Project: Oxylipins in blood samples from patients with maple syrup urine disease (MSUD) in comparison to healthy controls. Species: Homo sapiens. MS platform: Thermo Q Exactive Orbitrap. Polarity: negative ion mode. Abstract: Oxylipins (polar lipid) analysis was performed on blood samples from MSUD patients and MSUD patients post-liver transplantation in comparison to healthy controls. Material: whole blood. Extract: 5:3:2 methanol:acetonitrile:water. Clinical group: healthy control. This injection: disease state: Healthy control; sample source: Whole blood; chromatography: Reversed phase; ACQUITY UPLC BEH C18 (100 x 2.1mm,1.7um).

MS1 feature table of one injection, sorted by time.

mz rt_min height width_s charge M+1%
116.933 0.05 5.4e4 3 - -
577.913 0.07 5.5e4 4 - -
239.115 0.07 5.2e4 5 - -
170.832 0.13 5.5e4 7 - -
128.009 0.16 6.0e4 10 - -
191.019 0.18 5.4e4 2 - -
205.098 0.19 5.8e4 10 - -
224.140 0.19 5.3e4 10 - -
185.056 0.19 6.2e4 4 - -
263.151 0.19 5.5e4 6 - -
117.029 0.19 5.3e4 6 - -
280.130 0.19 5.3e4 4 - -
188.092 0.19 5.2e4 9 - -
198.113 0.19 5.1e4 5 - -
287.952 0.19 5.0e4 2 - -
227.140 0.20 5.9e4 10 - -
186.088 0.20 5.5e4 3 - -
258.136 0.20 5.3e4 9 - -
153.077 0.20 5.2e4 5 - -
189.087 0.20 5.2e4 3 - -
195.096 0.20 5.1e4 5 - -
150.074 0.20 5.1e4 11 - -
177.102 0.20 5.1e4 6 - -
184.080 0.21 5.2e4 5 - -
109.003 0.21 6.1e4 15 - -
146.938 0.23 5.3e4 4 - -
547.957 0.23 6.2e4 2 - -
127.058 0.25 5.4e4 16 - -
132.019 0.25 5.3e4 5 - -
264.135 0.26 5.8e4 14 - -
170.883 0.27 5.3e4 5 - -
202.083 0.27 6.6e4 14 - -
118.058 0.29 5.6e4 4 - -
167.101 0.29 5.6e4 10 - -
132.867 0.30 6.3e4 8 - -
181.109 0.30 5.4e4 4 - -
195.096 0.31 5.8e4 3 - -
248.104 0.32 5.2e4 2 - -
251.115 0.32 1.6e5 29 - -
277.131 0.33 6.6e4 15 - -
